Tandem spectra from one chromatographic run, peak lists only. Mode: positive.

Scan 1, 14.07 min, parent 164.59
| m/z | rel. int. |
|---|---|
| 101.31 | 69 |
| 117.98 | 68 |
| 131.31 | 130 |
| 132.05 | 97 |
| 132.66 | 999 |
| 133.62 | 106 |
| 135.69 | 144 |
| 149.47 | 259 |
| 150.51 | 449 |
| 164.72 | 146 |

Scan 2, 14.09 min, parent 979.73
| m/z | rel. int. |
|---|---|
| 280.78 | 130 |
| 298.56 | 341 |
| 325.13 | 465 |
| 340.63 | 98 |
| 342.16 | 120 |
| 358.30 | 385 |
| 358.91 | 108 |
| 428.76 | 999 |
| 502.77 | 312 |
| 835.73 | 277 |

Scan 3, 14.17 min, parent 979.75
| m/z | rel. int. |
|---|---|
| 280.82 | 210 |
| 297.75 | 97 |
| 298.35 | 428 |
| 342.09 | 117 |
| 344.63 | 116 |
| 354.74 | 332 |
| 358.36 | 280 |
| 418.78 | 92 |
| 428.79 | 999 |
| 502.68 | 713 |

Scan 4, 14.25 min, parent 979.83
| m/z | rel. int. |
|---|---|
| 280.87 | 221 |
| 298.44 | 360 |
| 325.15 | 180 |
| 342.58 | 422 |
| 354.85 | 715 |
| 358.17 | 754 |
| 428.73 | 999 |
| 502.65 | 682 |
| 700.54 | 310 |
| 944.82 | 219 |

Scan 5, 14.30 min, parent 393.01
| m/z | rel. int. |
|---|---|
| 112.63 | 95 |
| 148.85 | 804 |
| 149.81 | 617 |
| 166.69 | 452 |
| 167.67 | 350 |
| 260.37 | 253 |
| 261.30 | 530 |
| 262.06 | 135 |
| 278.63 | 684 |
| 279.60 | 999 |

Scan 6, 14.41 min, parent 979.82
| m/z | rel. int. |
|---|---|
| 280.75 | 286 |
| 298.20 | 318 |
| 344.57 | 134 |
| 354.65 | 503 |
| 356.44 | 151 |
| 358.39 | 594 |
| 414.74 | 124 |
| 428.71 | 819 |
| 502.64 | 999 |
| 506.01 | 158 |

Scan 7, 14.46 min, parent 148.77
| m/z | rel. int. |
|---|---|
| 72.77 | 63 |
| 101.57 | 36 |
| 115.78 | 28 |
| 116.54 | 999 |
| 120.78 | 61 |
| 129.78 | 54 |
| 130.83 | 33 |
| 133.37 | 36 |
| 134.61 | 171 |
| 148.91 | 279 |

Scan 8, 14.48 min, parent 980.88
| m/z | rel. int. |
|---|---|
| 298.73 | 222 |
| 354.66 | 223 |
| 356.04 | 245 |
| 358.43 | 652 |
| 359.43 | 852 |
| 372.36 | 283 |
| 428.81 | 893 |
| 429.71 | 510 |
| 502.76 | 380 |
| 503.69 | 999 |

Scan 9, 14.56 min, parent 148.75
| m/z | rel. int. |
|---|---|
| 89.53 | 51 |
| 102.28 | 47 |
| 115.78 | 67 |
| 116.54 | 999 |
| 129.86 | 81 |
| 134.38 | 341 |
| 148.79 | 326 |

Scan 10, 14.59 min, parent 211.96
| m/z | rel. int. |
|---|---|
| 108.90 | 142 |
| 148.65 | 348 |
| 149.70 | 215 |
| 155.08 | 180 |
| 167.49 | 135 |
| 192.24 | 329 |
| 193.56 | 639 |
| 194.79 | 191 |
| 202.95 | 332 |
| 211.71 | 999 |

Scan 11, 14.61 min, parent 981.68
| m/z | rel. int. |
|---|---|
| 298.16 | 721 |
| 325.12 | 403 |
| 356.69 | 343 |
| 358.56 | 586 |
| 359.64 | 539 |
| 368.66 | 340 |
| 428.73 | 999 |
| 429.79 | 489 |
| 430.57 | 818 |
| 504.68 | 591 |

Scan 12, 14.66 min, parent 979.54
| m/z | rel. int. |
|---|---|
| 276.72 | 138 |
| 280.91 | 222 |
| 298.52 | 289 |
| 344.50 | 182 |
| 354.63 | 271 |
| 357.96 | 514 |
| 414.67 | 204 |
| 428.68 | 999 |
| 502.52 | 881 |
| 979.48 | 440 |

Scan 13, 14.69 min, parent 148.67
| m/z | rel. int. |
|---|---|
| 101.68 | 70 |
| 104.87 | 21 |
| 115.63 | 29 |
| 116.50 | 999 |
| 129.36 | 25 |
| 129.99 | 48 |
| 133.71 | 61 |
| 134.48 | 157 |
| 148.90 | 189 |

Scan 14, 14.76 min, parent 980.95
| m/z | rel. int. |
|---|---|
| 280.64 | 251 |
| 298.41 | 300 |
| 344.43 | 397 |
| 354.65 | 439 |
| 358.36 | 266 |
| 428.58 | 638 |
| 429.71 | 999 |
| 487.68 | 203 |
| 502.76 | 980 |
| 503.74 | 329 |

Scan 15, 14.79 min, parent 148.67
| m/z | rel. int. |
|---|---|
| 84.65 | 61 |
| 87.88 | 34 |
| 102.71 | 40 |
| 106.92 | 29 |
| 115.94 | 36 |
| 116.55 | 999 |
| 120.86 | 90 |
| 129.76 | 53 |
| 134.51 | 331 |
| 148.74 | 432 |

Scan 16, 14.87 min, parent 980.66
| m/z | rel. int. |
|---|---|
| 280.69 | 279 |
| 298.82 | 333 |
| 340.82 | 244 |
| 354.72 | 478 |
| 372.71 | 349 |
| 428.73 | 999 |
| 429.78 | 464 |
| 502.68 | 309 |
| 503.60 | 636 |
| 771.43 | 229 |

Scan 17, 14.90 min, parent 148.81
| m/z | rel. int. |
|---|---|
| 114.28 | 27 |
| 115.48 | 23 |
| 116.57 | 999 |
| 133.90 | 83 |
| 134.51 | 265 |
| 148.71 | 387 |

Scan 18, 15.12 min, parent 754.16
| m/z | rel. int. |
|---|---|
| 258.17 | 276 |
| 341.73 | 999 |
| 526.91 | 192 |
| 596.91 | 301 |
| 620.94 | 531 |
| 666.77 | 593 |
| 675.10 | 296 |
| 736.96 | 455 |
| 743.26 | 163 |
| 744.85 | 514 |

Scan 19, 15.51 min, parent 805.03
| m/z | rel. int. |
|---|---|
| 405.71 | 35 |
| 412.89 | 824 |
| 414.00 | 999 |
| 533.16 | 22 |
| 608.18 | 50 |
| 690.50 | 93 |
| 691.89 | 21 |
| 785.85 | 26 |
| 791.35 | 25 |
| 805.16 | 121 |

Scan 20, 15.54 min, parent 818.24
| m/z | rel. int. |
|---|---|
| 409.15 | 513 |
| 549.66 | 174 |
| 551.66 | 910 |
| 567.11 | 231 |
| 594.97 | 242 |
| 689.41 | 227 |
| 799.94 | 331 |
| 801.17 | 414 |
| 803.15 | 999 |
| 818.48 | 916 |

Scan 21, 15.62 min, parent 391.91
| m/z | rel. int. |
|---|---|
| 112.55 | 33 |
| 148.87 | 868 |
| 149.95 | 25 |
| 162.58 | 24 |
| 166.66 | 459 |
| 259.04 | 80 |
| 260.30 | 459 |
| 278.60 | 999 |
| 279.61 | 34 |

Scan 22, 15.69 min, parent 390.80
| m/z | rel. int. |
|---|---|
| 112.61 | 23 |
| 148.88 | 999 |
| 162.97 | 28 |
| 166.62 | 519 |
| 259.88 | 79 |
| 260.59 | 135 |
| 277.94 | 38 |
| 278.65 | 743 |

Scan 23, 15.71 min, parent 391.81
| m/z | rel. int. |
|---|---|
| 112.69 | 36 |
| 148.88 | 996 |
| 149.74 | 24 |
| 166.66 | 499 |
| 180.46 | 48 |
| 259.62 | 53 |
| 260.39 | 309 |
| 277.78 | 50 |
| 278.64 | 999 |
| 279.75 | 22 |

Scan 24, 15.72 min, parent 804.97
| m/z | rel. int. |
|---|---|
| 412.98 | 956 |
| 413.99 | 999 |
| 664.29 | 55 |
| 689.36 | 28 |
| 803.17 | 52 |
| 805.28 | 59 |

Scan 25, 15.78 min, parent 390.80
| m/z | rel. int. |
|---|---|
| 112.51 | 37 |
| 148.85 | 999 |
| 166.00 | 36 |
| 166.66 | 469 |
| 180.55 | 24 |
| 260.25 | 188 |
| 278.66 | 686 |

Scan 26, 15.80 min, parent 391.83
| m/z | rel. int. |
|---|---|
| 112.61 | 47 |
| 148.89 | 957 |
| 149.91 | 25 |
| 162.82 | 27 |
| 166.68 | 503 |
| 180.65 | 36 |
| 259.01 | 36 |
| 260.33 | 328 |
| 278.64 | 999 |

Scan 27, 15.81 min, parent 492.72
| m/z | rel. int. |
|---|---|
| 196.71 | 345 |
| 283.95 | 468 |
| 379.77 | 790 |
| 397.17 | 459 |
| 402.58 | 355 |
| 405.75 | 528 |
| 410.96 | 562 |
| 412.54 | 999 |
| 413.76 | 344 |
| 438.89 | 376 |

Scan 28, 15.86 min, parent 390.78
| m/z | rel. int. |
|---|---|
| 112.44 | 49 |
| 148.87 | 999 |
| 149.57 | 24 |
| 162.79 | 28 |
| 165.77 | 20 |
| 166.65 | 457 |
| 180.66 | 51 |
| 260.32 | 153 |
| 278.59 | 718 |

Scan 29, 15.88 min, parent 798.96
| m/z | rel. int. |
|---|---|
| 353.77 | 211 |
| 672.97 | 225 |
| 766.81 | 576 |
| 778.73 | 586 |
| 782.55 | 830 |
| 791.87 | 432 |
| 793.14 | 158 |
| 799.07 | 999 |

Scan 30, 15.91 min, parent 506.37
| m/z | rel. int. |
|---|---|
| 338.85 | 373 |
| 344.66 | 244 |
| 391.54 | 283 |
| 417.79 | 465 |
| 422.86 | 500 |
| 436.64 | 644 |
| 453.49 | 420 |
| 457.56 | 440 |
| 499.26 | 425 |
| 506.07 | 999 |

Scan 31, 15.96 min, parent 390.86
| m/z | rel. int. |
|---|---|
| 112.44 | 47 |
| 148.83 | 999 |
| 162.88 | 21 |
| 166.66 | 466 |
| 259.60 | 23 |
| 260.41 | 197 |
| 278.63 | 666 |

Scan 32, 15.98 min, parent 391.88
| m/z | rel. int. |
|---|---|
| 112.50 | 37 |
| 148.87 | 999 |
| 149.89 | 39 |
| 162.81 | 57 |
| 166.62 | 498 |
| 260.31 | 429 |
| 278.61 | 910 |
| 279.66 | 26 |

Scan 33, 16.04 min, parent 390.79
| m/z | rel. int. |
|---|---|
| 112.58 | 31 |
| 148.86 | 999 |
| 166.64 | 633 |
| 180.52 | 61 |
| 260.35 | 238 |
| 277.80 | 56 |
| 278.67 | 825 |
| 344.88 | 21 |

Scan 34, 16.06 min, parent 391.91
| m/z | rel. int. |
|---|---|
| 112.59 | 44 |
| 148.87 | 864 |
| 149.85 | 44 |
| 166.67 | 490 |
| 180.56 | 37 |
| 259.70 | 92 |
| 260.44 | 340 |
| 277.62 | 51 |
| 278.63 | 999 |
| 279.60 | 32 |

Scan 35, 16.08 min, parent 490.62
| m/z | rel. int. |
|---|---|
| 265.45 | 133 |
| 266.61 | 623 |
| 298.29 | 385 |
| 378.00 | 420 |
| 378.72 | 999 |
| 410.14 | 538 |
| 415.83 | 132 |
| 447.48 | 256 |
| 472.06 | 154 |
| 480.83 | 395 |

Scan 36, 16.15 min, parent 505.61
| m/z | rel. int. |
|---|---|
| 361.49 | 382 |
| 396.52 | 182 |
| 402.66 | 368 |
| 419.85 | 180 |
| 424.76 | 254 |
| 425.70 | 163 |
| 427.25 | 157 |
| 445.68 | 226 |
| 446.65 | 999 |
| 505.86 | 189 |

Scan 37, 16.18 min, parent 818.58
| m/z | rel. int. |
|---|---|
| 339.54 | 507 |
| 350.94 | 274 |
| 455.01 | 283 |
| 595.91 | 506 |
| 620.78 | 726 |
| 652.24 | 266 |
| 698.81 | 738 |
| 719.30 | 984 |
| 726.09 | 349 |
| 818.63 | 999 |

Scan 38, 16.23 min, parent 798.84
| m/z | rel. int. |
|---|---|
| 320.44 | 999 |
| 423.77 | 420 |
| 607.36 | 165 |
| 666.28 | 236 |
| 709.32 | 218 |
| 730.00 | 198 |
| 744.31 | 852 |
| 761.48 | 260 |
| 781.14 | 184 |
| 783.11 | 283 |

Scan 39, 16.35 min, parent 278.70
| m/z | rel. int. |
|---|---|
| 148.82 | 999 |
| 166.55 | 818 |
| 180.46 | 78 |
| 202.86 | 243 |
| 204.57 | 763 |
| 232.61 | 86 |
| 246.07 | 65 |
| 250.50 | 233 |
| 260.28 | 69 |
| 278.87 | 118 |

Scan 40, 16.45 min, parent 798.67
| m/z | rel. int. |
|---|---|
| 340.31 | 230 |
| 378.56 | 205 |
| 486.06 | 38 |
| 680.32 | 109 |
| 682.58 | 68 |
| 699.17 | 51 |
| 708.03 | 114 |
| 770.79 | 60 |
| 788.89 | 81 |
| 798.49 | 999 |

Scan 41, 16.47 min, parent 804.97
| m/z | rel. int. |
|---|---|
| 301.10 | 31 |
| 412.97 | 736 |
| 414.03 | 999 |
| 654.76 | 26 |
| 698.83 | 54 |
| 721.39 | 32 |
| 747.79 | 31 |
| 757.24 | 25 |
| 786.78 | 20 |
| 805.28 | 102 |

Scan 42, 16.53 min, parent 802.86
| m/z | rel. int. |
|---|---|
| 440.91 | 752 |
| 468.33 | 348 |
| 628.99 | 548 |
| 629.70 | 140 |
| 645.36 | 334 |
| 682.07 | 144 |
| 752.26 | 85 |
| 759.92 | 203 |
| 800.37 | 153 |
| 802.50 | 999 |

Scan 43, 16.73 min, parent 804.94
| m/z | rel. int. |
|---|---|
| 412.98 | 999 |
| 414.01 | 661 |
| 621.99 | 81 |
| 659.70 | 27 |
| 707.16 | 75 |
| 711.99 | 28 |
| 743.77 | 42 |
| 757.46 | 31 |
| 768.49 | 40 |
| 805.02 | 41 |

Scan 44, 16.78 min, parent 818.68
| m/z | rel. int. |
|---|---|
| 622.70 | 158 |
| 635.78 | 123 |
| 638.70 | 79 |
| 664.00 | 118 |
| 695.40 | 999 |
| 699.15 | 115 |
| 710.92 | 64 |
| 742.97 | 142 |
| 771.58 | 207 |
| 818.59 | 540 |

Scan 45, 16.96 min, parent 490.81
| m/z | rel. int. |
|---|---|
| 265.55 | 50 |
| 266.63 | 260 |
| 298.26 | 78 |
| 359.56 | 65 |
| 377.80 | 151 |
| 378.68 | 999 |
| 396.31 | 49 |
| 410.53 | 98 |
| 455.07 | 80 |
| 462.05 | 78 |

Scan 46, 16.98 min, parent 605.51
| m/z | rel. int. |
|---|---|
| 201.39 | 198 |
| 369.64 | 222 |
| 370.27 | 164 |
| 409.93 | 140 |
| 417.88 | 261 |
| 425.43 | 326 |
| 492.96 | 571 |
| 548.90 | 999 |
| 594.72 | 210 |
| 605.88 | 254 |

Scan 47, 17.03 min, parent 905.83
| m/z | rel. int. |
|---|---|
| 298.58 | 52 |
| 324.93 | 105 |
| 353.85 | 51 |
| 354.81 | 412 |
| 358.25 | 489 |
| 372.39 | 80 |
| 418.50 | 45 |
| 428.70 | 999 |
| 518.64 | 59 |
| 749.38 | 67 |

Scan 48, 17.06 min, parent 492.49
| m/z | rel. int. |
|---|---|
| 266.74 | 263 |
| 267.58 | 323 |
| 311.96 | 274 |
| 351.49 | 292 |
| 378.71 | 747 |
| 379.60 | 999 |
| 380.71 | 481 |
| 397.95 | 453 |
| 411.17 | 662 |
| 418.47 | 337 |

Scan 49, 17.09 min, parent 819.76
| m/z | rel. int. |
|---|---|
| 624.40 | 731 |
| 644.46 | 670 |
| 661.24 | 589 |
| 699.98 | 639 |
| 730.65 | 999 |
| 763.66 | 350 |
| 786.97 | 826 |
| 787.62 | 707 |
| 790.03 | 724 |
| 802.10 | 804 |

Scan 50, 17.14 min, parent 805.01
| m/z | rel. int. |
|---|---|
| 412.95 | 999 |
| 414.06 | 639 |
| 587.27 | 56 |
| 701.04 | 28 |
| 758.32 | 25 |
| 759.21 | 37 |
| 772.57 | 23 |
| 793.06 | 32 |
| 802.59 | 65 |
| 805.18 | 48 |

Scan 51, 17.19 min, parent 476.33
| m/z | rel. int. |
|---|---|
| 334.55 | 316 |
| 335.44 | 666 |
| 348.65 | 296 |
| 352.29 | 999 |
| 353.38 | 738 |
| 363.68 | 747 |
| 380.20 | 634 |
| 381.40 | 729 |
| 395.37 | 312 |
| 396.34 | 248 |

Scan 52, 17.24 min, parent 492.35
| m/z | rel. int. |
|---|---|
| 266.65 | 495 |
| 268.58 | 423 |
| 296.91 | 784 |
| 334.26 | 999 |
| 379.75 | 827 |
| 380.75 | 654 |
| 396.75 | 575 |
| 397.51 | 901 |
| 410.31 | 774 |
| 411.34 | 674 |

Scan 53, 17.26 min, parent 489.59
| m/z | rel. int. |
|---|---|
| 297.04 | 328 |
| 365.69 | 366 |
| 376.53 | 444 |
| 377.71 | 502 |
| 400.60 | 302 |
| 407.58 | 544 |
| 409.02 | 284 |
| 418.47 | 385 |
| 425.49 | 999 |
| 441.51 | 455 |

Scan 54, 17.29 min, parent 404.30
| m/z | rel. int. |
|---|---|
| 273.53 | 402 |
| 312.47 | 199 |
| 329.76 | 455 |
| 346.76 | 427 |
| 358.58 | 220 |
| 380.38 | 419 |
| 385.39 | 224 |
| 388.82 | 412 |
| 395.86 | 301 |
| 397.20 | 999 |

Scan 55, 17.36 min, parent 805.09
| m/z | rel. int. |
|---|---|
| 412.90 | 999 |
| 414.01 | 642 |
| 449.97 | 30 |
| 571.77 | 24 |
| 614.79 | 49 |
| 685.48 | 32 |
| 758.62 | 34 |
| 765.63 | 22 |
| 805.21 | 143 |

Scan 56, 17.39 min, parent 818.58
| m/z | rel. int. |
|---|---|
| 316.76 | 342 |
| 477.97 | 331 |
| 548.31 | 407 |
| 704.93 | 177 |
| 706.77 | 194 |
| 729.14 | 414 |
| 760.12 | 434 |
| 765.75 | 202 |
| 804.43 | 252 |
| 818.65 | 999 |

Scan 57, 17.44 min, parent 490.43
| m/z | rel. int. |
|---|---|
| 266.68 | 461 |
| 315.10 | 72 |
| 353.53 | 107 |
| 377.73 | 292 |
| 378.73 | 999 |
| 395.73 | 74 |
| 410.25 | 102 |
| 438.14 | 68 |
| 442.12 | 96 |
| 461.75 | 69 |

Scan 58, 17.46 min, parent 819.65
| m/z | rel. int. |
|---|---|
| 324.00 | 407 |
| 460.53 | 999 |
| 634.92 | 324 |
| 661.27 | 259 |
| 663.24 | 319 |
| 690.55 | 188 |
| 706.55 | 779 |
| 782.34 | 389 |
| 798.00 | 554 |
| 803.50 | 206 |

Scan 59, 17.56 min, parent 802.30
| m/z | rel. int. |
|---|---|
| 359.84 | 267 |
| 361.82 | 155 |
| 411.44 | 161 |
| 562.42 | 162 |
| 615.17 | 211 |
| 642.80 | 279 |
| 666.46 | 136 |
| 689.58 | 87 |
| 784.29 | 999 |

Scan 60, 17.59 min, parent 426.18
| m/z | rel. int. |
|---|---|
| 317.90 | 76 |
| 351.18 | 999 |
| 366.67 | 188 |
| 383.03 | 91 |
| 386.36 | 469 |
| 407.72 | 325 |
| 411.77 | 69 |
| 412.78 | 625 |
| 415.77 | 331 |
| 420.91 | 646 |

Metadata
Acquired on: LCQ Advantage
Sample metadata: run type: medium control; treatment: untreated
Project: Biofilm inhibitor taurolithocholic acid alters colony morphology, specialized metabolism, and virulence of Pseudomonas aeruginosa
